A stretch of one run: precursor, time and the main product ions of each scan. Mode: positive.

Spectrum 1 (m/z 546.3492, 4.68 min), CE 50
	ion 70.0650: 837
	ion 86.0966: 178
	ion 87.6130: 92
	ion 137.5344: 83
	ion 202.6696: 97
	ion 228.3972: 385
	ion 228.4292: 999
	ion 229.1555: 208
	ion 321.4248: 90

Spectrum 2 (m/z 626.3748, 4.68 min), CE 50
	ion 70.0651: 999
	ion 86.0967: 430
	ion 136.0766: 441
	ion 245.7562: 366

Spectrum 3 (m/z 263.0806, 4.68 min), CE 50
	ion 70.0651: 999

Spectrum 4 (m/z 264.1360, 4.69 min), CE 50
	ion 70.0651: 999
	ion 71.0684: 345

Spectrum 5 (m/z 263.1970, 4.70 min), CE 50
	ion 70.0650: 999

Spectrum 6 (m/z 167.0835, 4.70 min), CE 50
	ion 104.0575: 142
	ion 120.0807: 146
	ion 121.0843: 999

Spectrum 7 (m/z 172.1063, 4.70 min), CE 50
	ion 99.0900: 32
	ion 109.0743: 153
	ion 126.1008: 999

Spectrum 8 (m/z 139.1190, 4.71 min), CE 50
	ion 46.0643: 79
	ion 47.0532: 183
	ion 70.0652: 52
	ion 71.0342: 32
	ion 92.1102: 999

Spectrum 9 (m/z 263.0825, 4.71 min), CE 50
	ion 70.0650: 999

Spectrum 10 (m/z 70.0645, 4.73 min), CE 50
	ion 41.0385: 7
	ion 43.0541: 12
	ion 68.0492: 6
	ion 70.0651: 999

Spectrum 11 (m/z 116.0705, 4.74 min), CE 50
	ion 70.0651: 999
	ion 116.0705: 196

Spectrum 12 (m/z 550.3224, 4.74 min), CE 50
	ion 62.7647: 101
	ion 70.0650: 999
	ion 175.0082: 162
	ion 200.5540: 106
	ion 228.4077: 545
	ion 228.4388: 214
	ion 263.1400: 186

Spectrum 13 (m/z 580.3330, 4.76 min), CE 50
	ion 70.0650: 999
	ion 74.1748: 106
	ion 94.7651: 98
	ion 105.7720: 83
	ion 228.3996: 305
	ion 228.4313: 515
	ion 333.5731: 116
	ion 337.6612: 103
	ion 352.3351: 92

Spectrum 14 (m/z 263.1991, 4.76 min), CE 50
	ion 70.0651: 999

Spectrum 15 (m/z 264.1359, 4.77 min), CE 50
	ion 70.0651: 999
	ion 71.0684: 376

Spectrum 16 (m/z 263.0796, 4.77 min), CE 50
	ion 70.0650: 999

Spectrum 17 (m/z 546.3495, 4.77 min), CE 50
	ion 70.0650: 999
	ion 86.0964: 244
	ion 120.0818: 162
	ion 348.3816: 117

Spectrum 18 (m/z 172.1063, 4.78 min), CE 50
	ion 109.0743: 146
	ion 113.0693: 31
	ion 126.1008: 999

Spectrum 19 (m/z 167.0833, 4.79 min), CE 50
	ion 104.0574: 130
	ion 120.0807: 131
	ion 121.0843: 999

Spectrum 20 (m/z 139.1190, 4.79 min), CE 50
	ion 46.0644: 93
	ion 47.0532: 223
	ion 92.1101: 999

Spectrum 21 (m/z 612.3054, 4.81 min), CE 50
	ion 70.0651: 999
	ion 71.0684: 154
	ion 95.1232: 76
	ion 175.0077: 148
	ion 183.1498: 100
	ion 246.7783: 67

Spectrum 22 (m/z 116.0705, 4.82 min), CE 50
	ion 70.0651: 999
	ion 116.0706: 199

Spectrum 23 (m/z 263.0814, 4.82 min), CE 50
	ion 70.0651: 999

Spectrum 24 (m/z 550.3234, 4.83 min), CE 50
	ion 70.0650: 999
	ion 71.9032: 52
	ion 136.0763: 50
	ion 175.0078: 68
	ion 175.2100: 49
	ion 176.0127: 75
	ion 263.1378: 108
	ion 521.4641: 47

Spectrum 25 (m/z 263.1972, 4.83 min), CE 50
	ion 70.0651: 999

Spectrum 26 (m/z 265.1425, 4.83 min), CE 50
	ion 70.0651: 999
	ion 71.0684: 394
	ion 72.0718: 59
	ion 120.0807: 46

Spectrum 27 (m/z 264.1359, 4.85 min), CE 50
	ion 70.0651: 999
	ion 71.0683: 387

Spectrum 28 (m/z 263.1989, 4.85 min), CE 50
	ion 70.0651: 999

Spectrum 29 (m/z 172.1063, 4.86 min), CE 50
	ion 99.0901: 31
	ion 109.0742: 155
	ion 126.1009: 999

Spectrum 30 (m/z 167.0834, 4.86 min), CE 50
	ion 104.0575: 131
	ion 120.0808: 149
	ion 121.0843: 999

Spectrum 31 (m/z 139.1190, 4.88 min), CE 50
	ion 44.0486: 31
	ion 46.0643: 83
	ion 47.0532: 159
	ion 92.1102: 999

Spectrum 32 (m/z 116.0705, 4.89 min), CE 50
	ion 70.0650: 999
	ion 116.0705: 196

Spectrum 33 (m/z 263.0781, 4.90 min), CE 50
	ion 70.0650: 999

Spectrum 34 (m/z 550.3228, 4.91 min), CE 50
	ion 70.0650: 999
	ion 136.0757: 71
	ion 196.0980: 47
	ion 263.1391: 156

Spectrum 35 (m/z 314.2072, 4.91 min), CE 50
	ion 51.8961: 42
	ion 55.0543: 107
	ion 67.0665: 42
	ion 70.0651: 700
	ion 72.0807: 999
	ion 86.0966: 130
	ion 96.0809: 132
	ion 116.0708: 412
	ion 169.1336: 73
	ion 171.1488: 164

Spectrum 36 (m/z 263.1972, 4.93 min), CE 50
	ion 70.0650: 999

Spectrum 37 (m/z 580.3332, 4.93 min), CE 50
	ion 64.0538: 87
	ion 70.0650: 790
	ion 75.5397: 99
	ion 223.5671: 93
	ion 228.4051: 999
	ion 228.4372: 478
	ion 263.1382: 163

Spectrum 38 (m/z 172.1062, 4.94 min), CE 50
	ion 109.0743: 140
	ion 113.0693: 35
	ion 126.1008: 999

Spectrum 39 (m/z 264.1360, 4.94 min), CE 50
	ion 70.0650: 999
	ion 71.0683: 362

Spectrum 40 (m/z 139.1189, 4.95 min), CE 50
	ion 46.0642: 70
	ion 47.0532: 177
	ion 92.1101: 999
	ion 139.1195: 35

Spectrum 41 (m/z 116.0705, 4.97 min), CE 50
	ion 70.0651: 999
	ion 116.0705: 193

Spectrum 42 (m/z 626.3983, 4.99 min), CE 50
	ion 70.0649: 841
	ion 84.0982: 326
	ion 197.1287: 430
	ion 256.1761: 999
	ion 295.8803: 349
	ion 353.6868: 343
	ion 413.2362: 365
	ion 578.9849: 388

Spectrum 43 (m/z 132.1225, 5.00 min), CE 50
	ion 43.0541: 31
	ion 44.0494: 122
	ion 86.0963: 999

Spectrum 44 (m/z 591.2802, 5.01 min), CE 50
	ion 70.0651: 999
	ion 119.0328: 224
	ion 126.8972: 232
	ion 225.2378: 276
	ion 418.2567: 240

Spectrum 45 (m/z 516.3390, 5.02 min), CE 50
	ion 70.0652: 999
	ion 86.0966: 984
	ion 116.0707: 598
	ion 229.1539: 492
	ion 240.0083: 422
	ion 258.7146: 450

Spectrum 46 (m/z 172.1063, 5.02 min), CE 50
	ion 61.0108: 68
	ion 82.0864: 32
	ion 109.0741: 153
	ion 113.0704: 37
	ion 126.1008: 999

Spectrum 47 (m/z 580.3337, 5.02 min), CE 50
	ion 70.0650: 999
	ion 110.8957: 58
	ion 188.2225: 62
	ion 263.1386: 111

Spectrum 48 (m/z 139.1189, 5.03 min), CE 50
	ion 44.0486: 36
	ion 46.0642: 66
	ion 47.0532: 163
	ion 92.1102: 999

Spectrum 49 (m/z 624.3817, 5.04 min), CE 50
	ion 70.0653: 615
	ion 195.1122: 713
	ion 198.8424: 368
	ion 238.3007: 402
	ion 254.1629: 999
	ion 368.7717: 408

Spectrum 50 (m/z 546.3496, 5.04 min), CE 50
	ion 70.0652: 819
	ion 86.0964: 999
	ion 116.0709: 546
	ion 516.5428: 390

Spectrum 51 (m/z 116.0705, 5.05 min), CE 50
	ion 70.0650: 999
	ion 116.0705: 210

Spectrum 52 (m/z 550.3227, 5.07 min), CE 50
	ion 70.0649: 999
	ion 267.1895: 111
	ion 319.2626: 127
	ion 355.1038: 125
	ion 355.9678: 126

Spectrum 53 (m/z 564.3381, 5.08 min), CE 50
	ion 65.9481: 155
	ion 70.0651: 999
	ion 113.1268: 150
	ion 116.0714: 153
	ion 228.2499: 150
	ion 425.0750: 194

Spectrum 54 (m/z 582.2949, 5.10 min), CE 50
	ion 70.0651: 999
	ion 133.0448: 145
	ion 251.7295: 143
	ion 482.8321: 152
	ion 572.8593: 140

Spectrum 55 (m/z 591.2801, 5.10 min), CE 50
	ion 70.0651: 999
	ion 77.0628: 508
	ion 86.0967: 418
	ion 119.9301: 404
	ion 168.9294: 482
	ion 555.1463: 457

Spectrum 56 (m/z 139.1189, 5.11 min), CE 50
	ion 44.0486: 34
	ion 46.0642: 60
	ion 47.0532: 173
	ion 74.0867: 63
	ion 92.1102: 999

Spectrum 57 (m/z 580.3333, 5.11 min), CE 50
	ion 70.0650: 999
	ion 97.0285: 84
	ion 263.1382: 87
	ion 487.0141: 82

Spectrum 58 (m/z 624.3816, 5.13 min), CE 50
	ion 70.0652: 947
	ion 195.1136: 999
	ion 254.1616: 790
	ion 272.7762: 518
	ion 297.0635: 500
	ion 349.2973: 464
	ion 551.3543: 489

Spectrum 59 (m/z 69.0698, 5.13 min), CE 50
	ion 41.0385: 999
	ion 69.0700: 155

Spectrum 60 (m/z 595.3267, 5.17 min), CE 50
	ion 70.0650: 518
	ion 91.0544: 866
	ion 120.0811: 479
	ion 259.1447: 977
	ion 276.1721: 999
	ion 419.7074: 418
	ion 517.2868: 436

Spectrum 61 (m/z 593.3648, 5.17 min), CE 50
	ion 91.0546: 474
	ion 120.0811: 573
	ion 134.8252: 374
	ion 187.1444: 331
	ion 259.1442: 617
	ion 276.1722: 999
	ion 291.7806: 371
	ion 340.1815: 511
	ion 450.3949: 362
	ion 540.7295: 395

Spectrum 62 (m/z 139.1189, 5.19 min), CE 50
	ion 44.0486: 44
	ion 47.0532: 133
	ion 74.0866: 106
	ion 92.1102: 999

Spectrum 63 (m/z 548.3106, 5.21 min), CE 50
	ion 65.0750: 416
	ion 70.0650: 999
	ion 86.0959: 551
	ion 122.9201: 474
	ion 406.8593: 431

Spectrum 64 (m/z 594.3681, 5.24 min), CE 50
	ion 70.0651: 538
	ion 72.0808: 433
	ion 76.0172: 404
	ion 91.0541: 815
	ion 259.1441: 999
	ion 260.1485: 803
	ion 276.1744: 481
	ion 277.1731: 640

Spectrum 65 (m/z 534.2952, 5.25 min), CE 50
	ion 70.0652: 999
	ion 72.0809: 578
	ion 130.0696: 359
	ion 130.8573: 440
	ion 226.9559: 407
	ion 296.2954: 381
	ion 339.3355: 459
	ion 364.9438: 427

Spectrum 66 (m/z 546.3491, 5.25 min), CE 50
	ion 67.8864: 300
	ion 70.0652: 999
	ion 80.8833: 288
	ion 86.0966: 471
	ion 116.0710: 674
	ion 531.3987: 320

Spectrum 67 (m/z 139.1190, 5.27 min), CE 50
	ion 44.0487: 35
	ion 47.0532: 122
	ion 74.0866: 145
	ion 92.1102: 999

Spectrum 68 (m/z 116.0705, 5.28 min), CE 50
	ion 70.0650: 999
	ion 116.0705: 212

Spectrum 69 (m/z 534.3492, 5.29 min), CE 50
	ion 70.0652: 999
	ion 72.0808: 992
	ion 93.0494: 309
	ion 159.1133: 508
	ion 522.3709: 327

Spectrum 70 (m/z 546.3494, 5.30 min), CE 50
	ion 70.0653: 999
	ion 72.0810: 535
	ion 84.0807: 789
	ion 86.0964: 657
	ion 110.0591: 470
	ion 116.0702: 519
	ion 211.1452: 739
	ion 448.2160: 976

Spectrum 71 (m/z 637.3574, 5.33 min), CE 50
	ion 70.0651: 999
	ion 72.0805: 119
	ion 116.0708: 259
	ion 213.1234: 754

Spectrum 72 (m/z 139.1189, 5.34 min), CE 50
	ion 44.0486: 37
	ion 47.0532: 129
	ion 74.0865: 187
	ion 92.1101: 999

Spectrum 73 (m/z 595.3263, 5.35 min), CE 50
	ion 70.0649: 665
	ion 173.8457: 676
	ion 178.8230: 622
	ion 291.2664: 666
	ion 332.2696: 606
	ion 450.7135: 999

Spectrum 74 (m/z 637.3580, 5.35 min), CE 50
	ion 70.0653: 999
	ion 72.0809: 639
	ion 86.0966: 639
	ion 134.0217: 421
	ion 213.1227: 741
	ion 217.1368: 473
	ion 228.2820: 426
	ion 274.1347: 410

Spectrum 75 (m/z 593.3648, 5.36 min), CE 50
	ion 84.0810: 711
	ion 120.0811: 707
	ion 178.9684: 732
	ion 259.1449: 999
	ion 294.3600: 611
	ion 551.5853: 764

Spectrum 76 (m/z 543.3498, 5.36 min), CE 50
	ion 57.9555: 406
	ion 70.0650: 858
	ion 159.1909: 438
	ion 209.1291: 748
	ion 226.1547: 999
	ion 510.1052: 477

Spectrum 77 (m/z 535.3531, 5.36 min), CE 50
	ion 67.8856: 309
	ion 72.0808: 966
	ion 159.1135: 386
	ion 168.0075: 999
	ion 223.2136: 300
	ion 265.2763: 306

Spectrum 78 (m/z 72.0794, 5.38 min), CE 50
	ion 55.0542: 999
	ion 57.0572: 147
	ion 72.0807: 934

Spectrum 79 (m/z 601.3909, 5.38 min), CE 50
	ion 70.0652: 498
	ion 84.0810: 401
	ion 86.0967: 832
	ion 127.0866: 500
	ion 132.1011: 308
	ion 211.1442: 983
	ion 215.1386: 451
	ion 228.1710: 999
	ion 374.1250: 286
	ion 400.0976: 314
	ion 514.5043: 324

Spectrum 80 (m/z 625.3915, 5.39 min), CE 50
	ion 70.0651: 312
	ion 84.7111: 91
	ion 201.2857: 85
	ion 213.1241: 178
	ion 228.4172: 999
	ion 330.5898: 81

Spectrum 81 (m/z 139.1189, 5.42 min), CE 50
	ion 44.0485: 35
	ion 47.0532: 129
	ion 74.0866: 198
	ion 92.1102: 999

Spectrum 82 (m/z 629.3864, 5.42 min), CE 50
	ion 70.0650: 999
	ion 161.1066: 189
	ion 169.1342: 284
	ion 197.1278: 253
	ion 251.8589: 211
	ion 276.2354: 179
	ion 294.8937: 212

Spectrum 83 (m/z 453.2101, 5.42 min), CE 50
	ion 94.1273: 665
	ion 118.8662: 600
	ion 145.8106: 574
	ion 228.2170: 639
	ion 358.1337: 716
	ion 409.1819: 999
	ion 453.2142: 949

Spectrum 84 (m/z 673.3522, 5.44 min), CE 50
	ion 79.7703: 306
	ion 159.6490: 296
	ion 159.8547: 295
	ion 228.4187: 999
	ion 258.7659: 332
	ion 269.6279: 329
	ion 356.1544: 387

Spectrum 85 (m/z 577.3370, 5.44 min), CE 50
	ion 62.9444: 396
	ion 72.0809: 587
	ion 95.0173: 378
	ion 173.1289: 386
	ion 211.1441: 999
	ion 228.1712: 686

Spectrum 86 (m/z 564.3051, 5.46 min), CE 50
	ion 70.0652: 999
	ion 71.0686: 294
	ion 79.0619: 280
	ion 83.1139: 263
	ion 140.8296: 239
	ion 223.7876: 254
	ion 353.1949: 281
	ion 519.0017: 297

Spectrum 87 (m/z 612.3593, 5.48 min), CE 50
	ion 70.0652: 657
	ion 72.0807: 742
	ion 86.0964: 999
	ion 159.1129: 931
	ion 187.1087: 329
	ion 199.7944: 300
	ion 410.3583: 285

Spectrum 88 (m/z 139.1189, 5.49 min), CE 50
	ion 44.0486: 37
	ion 47.0532: 114
	ion 74.0866: 190
	ion 92.1102: 999

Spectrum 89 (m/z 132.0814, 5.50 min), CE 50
	ion 44.0494: 95
	ion 69.0698: 134
	ion 86.0963: 999

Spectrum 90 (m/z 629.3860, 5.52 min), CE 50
	ion 70.0651: 679
	ion 115.4839: 224
	ion 212.5996: 233
	ion 228.3870: 905
	ion 228.4345: 999

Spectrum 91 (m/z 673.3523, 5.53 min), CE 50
	ion 119.9031: 105
	ion 174.3637: 124
	ion 178.7790: 110
	ion 228.4060: 999
	ion 228.4379: 410
	ion 352.7157: 111
	ion 435.2325: 112

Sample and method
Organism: Escherichia coli
MS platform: Thermo Orbitrap Exploris 240
This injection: material: culture supernatant; dose: 4x MIC; strain: clinical isolate; time: 2 h
Study: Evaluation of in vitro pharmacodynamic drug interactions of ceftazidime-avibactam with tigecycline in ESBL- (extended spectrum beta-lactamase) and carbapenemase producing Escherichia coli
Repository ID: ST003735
